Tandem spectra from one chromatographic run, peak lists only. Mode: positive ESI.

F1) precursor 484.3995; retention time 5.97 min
191.105:27 222.971:28 329.280:28 351.130:57 352.324:32 365.145:31 367.165:30 378.176:34 385.260:28 459.152:33 461.179:28 477.811:28 482.358:52 484.392:100

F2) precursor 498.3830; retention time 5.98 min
199.167:13 217.152:14 236.002:15 236.151:23 237.153:13 344.275:13 451.728:13 457.193:15 459.173:16 460.159:13 481.372:13 495.331:16 496.337:19 498.378:100

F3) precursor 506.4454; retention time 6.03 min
79.898:4 116.109:4 128.993:4 164.117:5 173.880:4 197.117:4 280.259:4 289.246:4 308.140:4 312.327:5 340.189:4 374.238:4 504.333:5 506.441:100

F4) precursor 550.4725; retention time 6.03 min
98.976:16 175.814:19 213.147:16 217.102:14 236.991:16 266.980:14 312.324:34 375.225:16 384.128:16 402.169:19 444.402:15 548.319:23 548.396:17 550.465:100

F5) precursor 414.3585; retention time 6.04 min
183.992:51 273.152:44 293.154:45 305.185:47 339.338:48 354.078:39 354.130:47 360.174:44 366.193:37 372.156:38 403.778:37 411.351:42 412.353:41 414.357:100

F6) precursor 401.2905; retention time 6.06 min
127.038:30 155.074:27 220.218:27 283.261:55 284.260:26 325.126:34 326.329:33 340.280:31 341.195:29 354.175:30 382.328:29 399.254:33 399.320:26 401.286:100

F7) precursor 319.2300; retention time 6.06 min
134.944:45 187.142:70 273.191:88 281.106:58 281.203:68 297.199:57 299.199:39 300.281:65 301.211:65 305.244:51 316.985:100 317.128:55 317.217:78

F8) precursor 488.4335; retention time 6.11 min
145.101:15 164.990:13 176.125:13 258.215:15 363.224:14 365.149:20 397.198:13 426.386:14 433.730:13 469.365:12 485.366:16 485.813:13 486.374:24 488.430:100

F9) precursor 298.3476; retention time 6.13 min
108.861:32 109.100:44 121.096:36 135.114:36 139.076:33 153.127:34 191.183:34 192.182:35 199.184:41 209.190:34 230.939:39 259.015:34 262.219:44 298.346:100

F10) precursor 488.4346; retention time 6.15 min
147.115:11 182.938:10 272.231:11 290.231:13 311.183:15 313.208:11 331.139:11 406.173:11 407.172:12 424.183:14 428.293:11 429.200:14 445.321:13 488.429:100

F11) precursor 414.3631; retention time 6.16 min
88.074:57 91.053:59 239.199:59 247.071:58 278.144:62 296.267:77 329.208:60 343.212:58 354.070:65 367.065:68 371.147:100 384.724:75 397.301:58 412.757:88

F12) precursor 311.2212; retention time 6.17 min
105.070:81 123.037:69 135.001:78 161.100:86 163.147:64 173.010:78 180.928:78 203.243:100 229.192:58 267.839:66 295.261:81 296.236:69 309.248:53 309.329:64

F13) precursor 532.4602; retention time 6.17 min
121.102:16 124.079:15 146.117:12 190.119:13 207.014:14 248.927:13 293.168:15 309.245:13 416.274:12 445.308:12 515.367:12 529.444:13 530.770:12 532.458:100

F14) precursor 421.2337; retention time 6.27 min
137.100:6 149.025:7 237.800:8 238.116:7 341.263:54 342.271:26 357.411:6 361.187:7 365.135:10 381.110:6 390.669:6 419.165:8 419.273:11 421.231:100

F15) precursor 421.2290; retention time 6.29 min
239.134:8 266.320:8 276.176:8 280.129:7 314.121:8 323.259:11 332.222:8 341.266:100 341.306:9 342.272:42 343.275:10 366.135:8 377.769:8 421.229:49

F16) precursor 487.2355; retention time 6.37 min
188.105:26 223.978:22 261.139:27 283.088:26 301.172:26 365.145:88 401.161:34 401.210:23 405.339:30 406.171:30 442.239:23 484.318:31 485.286:29 487.230:100

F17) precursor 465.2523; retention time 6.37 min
124.126:19 139.050:21 223.054:23 228.210:22 263.092:21 359.921:19 371.155:29 372.169:19 380.031:24 385.289:100 387.306:20 424.976:26 425.186:34 463.311:33

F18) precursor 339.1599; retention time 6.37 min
142.936:50 154.982:21 160.948:27 217.985:30 227.219:26 240.823:27 243.217:30 244.995:24 279.187:27 294.310:24 324.333:30 324.376:26 337.115:27 339.157:100

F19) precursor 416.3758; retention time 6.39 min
95.102:14 139.109:13 195.121:12 217.105:9 239.140:10 297.275:30 298.283:27 319.186:12 319.210:9 329.170:11 361.671:10 414.360:11 414.392:19 416.371:100

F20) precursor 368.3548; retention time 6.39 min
133.082:12 166.091:19 239.138:14 307.236:16 310.310:18 316.149:16 323.205:14 327.200:21 328.199:12 329.190:14 338.114:16 345.206:19 366.140:12 368.352:100

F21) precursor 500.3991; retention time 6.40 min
221.132:28 236.149:26 239.134:25 293.185:26 345.939:26 365.139:32 371.187:34 419.190:31 441.329:26 457.193:44 477.128:34 479.975:26 498.405:34 500.392:100

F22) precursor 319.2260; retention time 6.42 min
133.100:74 134.904:65 159.110:79 160.133:79 162.124:100 188.118:68 213.024:76 245.070:61 258.093:65 260.092:63 280.075:74 301.144:76 303.226:69 317.069:84

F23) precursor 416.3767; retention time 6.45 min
246.730:4 253.133:3 278.835:3 282.178:3 283.253:3 285.692:3 297.278:33 297.357:3 298.287:9 302.140:3 393.408:3 414.363:4 414.445:3 416.374:100

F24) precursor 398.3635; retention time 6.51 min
97.114:9 107.085:9 111.040:8 166.089:9 233.271:8 243.869:10 248.943:8 309.279:24 338.228:9 347.911:8 350.690:10 380.331:9 396.325:10 398.362:100

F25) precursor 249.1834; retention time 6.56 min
98.986:72 105.066:87 107.083:48 112.125:31 176.987:80 177.009:77 188.083:79 209.075:59 209.144:72 219.168:36 231.094:100 247.127:72 247.206:62

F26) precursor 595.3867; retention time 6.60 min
102.065:7 177.108:7 232.084:10 250.802:7 270.903:7 283.269:8 315.071:7 375.240:7 509.271:9 547.824:7 592.537:7 592.697:9 593.386:7 595.381:100

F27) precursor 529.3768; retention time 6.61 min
130.080:59 144.072:45 165.092:47 188.094:45 243.164:47 250.194:45 281.200:45 335.264:49 359.199:46 395.234:59 403.232:55 474.324:56 491.313:48 527.337:100

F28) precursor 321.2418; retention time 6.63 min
98.992:18 107.048:14 147.119:17 147.970:13 174.016:15 209.188:15 240.206:16 244.964:15 253.149:17 261.175:13 305.250:17 319.132:15 319.221:63 321.238:100

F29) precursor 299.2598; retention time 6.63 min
105.074:33 109.103:36 121.098:31 133.098:29 146.062:38 167.139:40 190.168:30 193.152:57 233.230:33 239.824:33 241.009:37 263.231:31 283.148:37 297.240:100

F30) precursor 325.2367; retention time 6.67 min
139.828:22 143.910:22 167.100:28 199.029:34 210.794:21 219.209:21 226.075:21 265.150:34 267.113:24 273.971:24 283.156:19 284.164:26 323.262:22 325.235:100

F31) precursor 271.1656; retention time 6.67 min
100.932:24 112.133:22 123.128:22 164.974:28 192.179:43 207.226:25 219.914:24 223.104:23 225.190:22 225.214:21 227.195:21 228.213:21 269.156:22 271.162:100

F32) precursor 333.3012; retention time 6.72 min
150.062:53 151.095:77 153.086:54 167.100:51 176.081:54 212.868:53 213.144:61 216.191:45 243.208:49 244.112:58 275.221:53 293.093:73 331.108:100 331.222:49

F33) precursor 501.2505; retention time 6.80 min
201.045:15 222.970:24 254.150:15 285.175:15 291.202:15 336.258:15 379.157:23 393.132:17 399.172:16 421.191:16 498.271:15 499.384:21 499.427:18 501.243:100

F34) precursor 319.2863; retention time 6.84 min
94.928:60 113.096:39 131.088:55 133.084:100 151.093:36 184.114:55 191.034:37 227.054:54 261.101:39 298.075:57 301.206:39 317.080:58 317.206:89 319.289:53

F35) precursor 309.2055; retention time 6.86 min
109.890:21 122.103:23 137.097:28 162.136:22 197.155:18 213.068:19 260.860:28 267.193:21 280.269:28 294.082:20 296.955:20 307.169:19 307.253:23 309.202:100

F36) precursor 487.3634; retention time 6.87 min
188.001:7 232.169:7 260.163:8 299.192:7 309.272:8 317.091:7 369.196:8 395.213:8 409.347:8 449.311:8 453.297:8 467.379:7 485.326:8 487.359:100

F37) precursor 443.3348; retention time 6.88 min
135.027:6 145.099:5 157.101:7 173.099:6 203.178:5 216.182:6 351.237:5 355.709:5 367.275:6 409.178:5 429.286:5 441.258:6 441.781:12 443.337:100

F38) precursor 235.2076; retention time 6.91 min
84.935:32 97.067:29 111.116:37 121.096:13 141.125:37 146.844:21 159.085:41 159.143:33 180.968:32 217.202:34 219.209:100 233.073:45 233.189:27

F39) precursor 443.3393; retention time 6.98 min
119.083:61 130.073:76 171.099:65 320.677:69 361.233:62 367.211:68 383.235:65 385.180:59 416.096:66 425.340:96 426.372:68 437.885:65 441.257:100 441.457:83

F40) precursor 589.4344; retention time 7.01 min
177.109:57 206.768:70 207.114:64 209.052:58 287.130:57 303.188:58 347.198:62 361.395:56 452.493:72 494.294:83 499.533:62 573.103:72 580.267:58 587.388:100

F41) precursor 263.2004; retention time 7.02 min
129.117:37 130.996:28 138.120:31 199.066:18 209.084:27 223.101:25 225.100:30 241.105:37 242.119:25 246.221:18 247.143:28 257.164:14 261.125:100 263.201:23

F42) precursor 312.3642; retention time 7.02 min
105.968:3 109.105:3 134.828:3 161.102:3 193.194:4 205.132:4 245.089:3 260.041:3 263.819:4 267.266:3 270.199:3 310.131:3 310.166:3 312.360:100

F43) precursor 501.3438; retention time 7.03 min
94.077:12 211.135:14 216.071:13 263.200:12 279.159:27 297.164:12 434.352:11 452.112:16 455.275:20 460.752:13 491.466:13 499.374:30 499.468:14 501.341:100

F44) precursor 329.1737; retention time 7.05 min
96.996:16 111.080:16 135.031:17 202.912:17 211.943:15 238.227:19 253.209:22 273.171:20 288.211:19 289.149:38 290.207:17 311.260:15 315.184:15 329.169:100

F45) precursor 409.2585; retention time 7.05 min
236.914:7 241.191:7 250.168:7 265.285:9 276.315:10 306.186:7 327.192:7 371.207:9 378.331:11 378.365:9 381.216:7 403.322:7 406.325:7 409.256:100

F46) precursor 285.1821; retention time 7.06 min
203.170:27 206.190:36 216.053:31 221.188:82 224.207:28 228.105:37 238.925:25 239.196:25 249.112:26 258.215:25 269.189:36 283.111:25 283.152:42 285.181:100

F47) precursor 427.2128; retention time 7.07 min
142.847:7 142.939:6 173.138:6 203.184:9 296.147:6 311.201:7 345.328:6 347.250:6 420.275:6 425.207:9 425.276:6 425.353:10 425.386:12 427.211:100

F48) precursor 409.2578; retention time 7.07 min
185.095:44 187.982:59 197.133:51 223.134:48 241.838:49 253.218:53 279.168:49 311.297:84 312.198:53 325.274:100 326.289:55 327.275:56 335.127:79 349.323:44

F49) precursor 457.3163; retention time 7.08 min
174.084:14 247.184:16 307.152:18 323.212:16 337.320:18 339.187:17 365.268:15 411.254:14 438.735:15 452.862:15 454.455:19 455.291:18 455.315:22 457.313:100

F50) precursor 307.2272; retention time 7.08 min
134.999:85 151.144:71 153.122:75 163.154:73 164.150:77 172.092:100 195.138:69 200.157:77 213.894:94 223.101:90 230.960:67 269.196:77 299.351:92 305.152:83

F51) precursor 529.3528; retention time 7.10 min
205.990:22 210.959:18 283.158:17 349.207:19 357.223:24 385.197:19 387.251:32 413.266:25 427.286:21 509.403:22 510.382:19 526.441:18 527.365:26 529.349:100

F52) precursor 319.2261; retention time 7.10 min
117.061:6 135.082:8 158.926:7 169.103:8 188.135:7 194.174:3 247.218:12 278.210:10 285.262:6 303.289:9 317.134:9 317.210:20 317.325:8 319.222:100

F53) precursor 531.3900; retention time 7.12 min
124.079:3 133.084:4 155.101:3 222.092:3 264.887:3 277.149:3 313.215:7 314.732:3 355.075:3 387.251:4 453.328:3 518.530:3 529.349:12 531.385:100

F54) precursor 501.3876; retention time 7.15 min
133.119:20 210.895:17 265.211:19 267.163:21 271.146:18 273.177:100 275.185:26 281.247:17 405.075:19 433.213:21 463.192:21 498.368:33 498.885:16 499.379:86

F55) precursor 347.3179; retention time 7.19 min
151.093:82 201.813:9 217.161:53 221.831:73 253.241:53 289.283:24 309.213:58 331.190:100 334.188:71 345.158:76

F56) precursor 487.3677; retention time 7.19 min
162.071:27 188.159:32 227.174:31 293.332:29 317.726:32 347.314:26 354.932:28 395.234:39 403.194:36 427.355:28 447.373:36 466.314:32 485.108:100 485.335:47

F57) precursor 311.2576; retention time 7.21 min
99.869:5 113.061:5 118.077:5 136.042:5 146.883:5 148.048:6 153.127:5 157.013:5 220.943:6 230.045:5 269.185:5 301.783:5 309.205:5 311.255:100

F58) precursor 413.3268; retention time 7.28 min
206.908:5 229.982:5 247.841:5 254.792:5 260.070:7 275.274:5 323.191:5 325.305:9 339.788:7 351.245:6 399.279:5 411.307:5 411.342:23 413.322:100

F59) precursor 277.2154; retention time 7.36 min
107.089:24 134.053:13 159.107:26 167.100:26 195.065:22 207.000:21 219.204:30 237.215:26 243.204:13 261.223:33 275.155:31 277.213:100

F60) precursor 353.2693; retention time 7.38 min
121.102:4 204.869:4 218.173:4 293.185:7 305.842:4 310.134:4 311.155:4 313.176:6 313.300:4 331.302:4 338.385:7 351.170:4 351.226:4 353.265:100

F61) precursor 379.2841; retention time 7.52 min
155.186:6 243.776:5 246.231:8 252.137:5 295.110:6 313.332:8 333.265:6 337.226:7 338.158:6 359.238:6 377.213:5 377.275:7 377.325:7 379.282:100

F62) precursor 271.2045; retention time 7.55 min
93.066:13 98.960:13 140.118:26 149.011:18 151.142:28 156.946:19 159.075:19 187.151:11 212.140:9 213.147:23 227.132:23 229.207:15 255.218:16 271.201:100

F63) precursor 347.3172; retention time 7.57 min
151.093:86 204.169:58 241.253:60 243.018:51 243.099:45 245.151:45 254.242:52 255.268:50 287.164:51 327.286:86 328.288:62 345.106:57 345.155:48 345.235:100

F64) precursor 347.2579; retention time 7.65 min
123.112:5 162.967:4 229.900:5 235.837:4 239.181:4 263.234:4 289.246:4 291.227:4 294.331:4 298.178:6 312.230:5 345.072:4 345.245:6 347.255:100

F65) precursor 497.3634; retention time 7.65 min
123.079:55 179.101:47 195.066:47 255.714:53 299.165:53 314.220:55 342.207:56 348.899:50 381.274:100 418.918:51 421.311:50 440.323:50 491.939:49 495.336:76

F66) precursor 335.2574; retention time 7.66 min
134.997:7 204.992:6 227.103:7 228.235:5 247.735:5 267.117:7 274.040:7 278.307:6 315.184:5 323.850:5 333.109:5 333.141:6 333.295:8 335.256:100

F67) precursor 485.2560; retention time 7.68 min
142.937:11 230.154:6 250.169:5 366.913:6 399.339:5 401.211:5 442.139:5 467.367:5 474.051:5 481.367:5 482.367:8 482.416:10 483.375:29 485.251:100

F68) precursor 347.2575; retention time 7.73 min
131.010:1 207.132:1 246.072:1 255.227:1 295.196:1 304.229:1 307.187:1 308.186:1 313.068:1 331.302:1 345.081:2 345.236:1 345.732:2 347.256:100

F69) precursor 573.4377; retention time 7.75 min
210.113:5 283.205:4 302.700:5 309.182:4 380.699:4 396.224:4 483.820:4 569.892:4 570.149:11 570.336:5 570.550:6 570.742:5 571.345:6 573.432:100

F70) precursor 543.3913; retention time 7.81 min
156.097:13 283.279:9 291.209:9 301.282:9 302.174:9 307.271:12 311.150:18 312.149:13 313.283:10 317.230:10 405.364:17 472.730:14 482.180:11 543.387:100

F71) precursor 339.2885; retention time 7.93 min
97.038:7 110.973:5 197.058:5 225.994:7 226.090:5 233.807:6 259.794:7 282.165:7 321.176:9 321.387:5 325.147:7 337.100:5 337.163:5 339.285:100

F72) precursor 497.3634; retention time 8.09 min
111.042:10 121.107:12 135.004:10 147.185:11 356.224:11 381.275:54 382.212:11 382.283:15 383.282:15 423.282:21 439.318:37 483.414:10 494.556:12 497.358:100

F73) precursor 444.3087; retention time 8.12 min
133.098:20 135.002:20 192.189:17 279.204:17 304.108:19 311.300:17 323.285:17 345.181:13 405.356:14 441.326:20 441.361:17 441.763:15 442.362:19 444.309:100

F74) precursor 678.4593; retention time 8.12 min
175.137:14 289.161:8 314.951:10 323.249:8 331.060:9 385.261:9 563.105:9 612.375:12 613.429:9 660.755:8 673.193:9 675.500:91 676.503:100 678.456:83

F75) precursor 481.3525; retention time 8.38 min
171.000:7 227.129:7 245.133:5 283.168:5 323.234:4 325.237:4 347.035:4 364.922:5 423.222:5 458.763:5 473.540:6 473.921:5 479.254:5 481.351:100

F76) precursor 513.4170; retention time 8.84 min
135.004:1 236.241:1 370.651:2 417.453:2 435.370:2 486.696:2 502.033:2 509.856:6 510.356:11 510.855:5 511.303:2 511.356:2 511.863:1 513.412:100

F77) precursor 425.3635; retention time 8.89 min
134.999:80 137.007:87 243.941:76 281.249:75 296.304:73 309.273:75 315.004:80 316.277:95 341.375:76 347.180:100 367.798:75 375.772:73 385.330:73 398.203:75

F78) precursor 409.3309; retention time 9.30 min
135.048:26 203.063:22 233.198:23 258.767:23 271.070:100 273.090:17 301.935:27 367.005:19 402.050:19 406.477:18 407.288:18 407.328:21 407.400:21 409.327:27

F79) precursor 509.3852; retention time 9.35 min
131.152:67 214.025:62 221.246:57 243.201:71 271.306:93 289.262:100 301.375:79 310.093:57 358.784:59 363.425:60 403.492:61 405.386:57 438.394:61 507.507:80

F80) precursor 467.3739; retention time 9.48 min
135.838:2 183.122:2 267.143:3 270.979:2 273.099:2 331.803:2 356.802:2 359.024:2 384.199:3 411.901:2 451.107:3 461.394:2 465.175:3 467.371:100

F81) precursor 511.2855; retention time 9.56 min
142.937:100 227.949:6 243.180:8 287.968:7 309.998:7 315.006:8 331.984:6 442.224:8 467.372:6 479.349:25 479.840:16 480.360:7 487.988:8 508.308:6

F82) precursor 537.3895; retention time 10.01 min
270.972:12 315.000:9 355.945:15 456.137:11 482.228:11 484.932:12 488.871:9 494.856:8 497.321:11 534.899:10 535.153:11 535.362:9 535.411:18 537.384:100

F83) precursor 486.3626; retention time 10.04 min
135.001:64 213.182:75 216.920:82 226.953:52 256.737:61 272.182:100 321.755:89 374.358:61 425.321:71 433.251:62 435.349:73 439.904:61 441.868:66 483.300:59

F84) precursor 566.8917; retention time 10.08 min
132.983:28 135.004:26 226.952:49 272.156:28 294.935:44 300.223:35 362.926:100 389.942:25 418.291:42 430.916:71 469.935:25 564.437:24 564.910:34 565.378:22

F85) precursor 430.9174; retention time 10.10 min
90.972:11 158.965:15 220.174:11 226.950:100 325.334:9 357.084:12 360.889:12 397.223:12 428.310:8 429.151:10 429.231:12 429.283:9 429.332:14 429.361:9

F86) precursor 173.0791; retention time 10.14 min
106.899:23 132.081:21 150.869:3 158.098:8 173.079:100

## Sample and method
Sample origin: Homo sapiens
MS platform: maXis
Preparation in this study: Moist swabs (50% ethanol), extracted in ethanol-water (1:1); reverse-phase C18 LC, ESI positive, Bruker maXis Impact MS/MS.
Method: electrospray ionization (positive), C18 reverse phase, maXis Impact
Material: skin swab
Extract: ethanol-water (1:1)
Clinical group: healthy
Project: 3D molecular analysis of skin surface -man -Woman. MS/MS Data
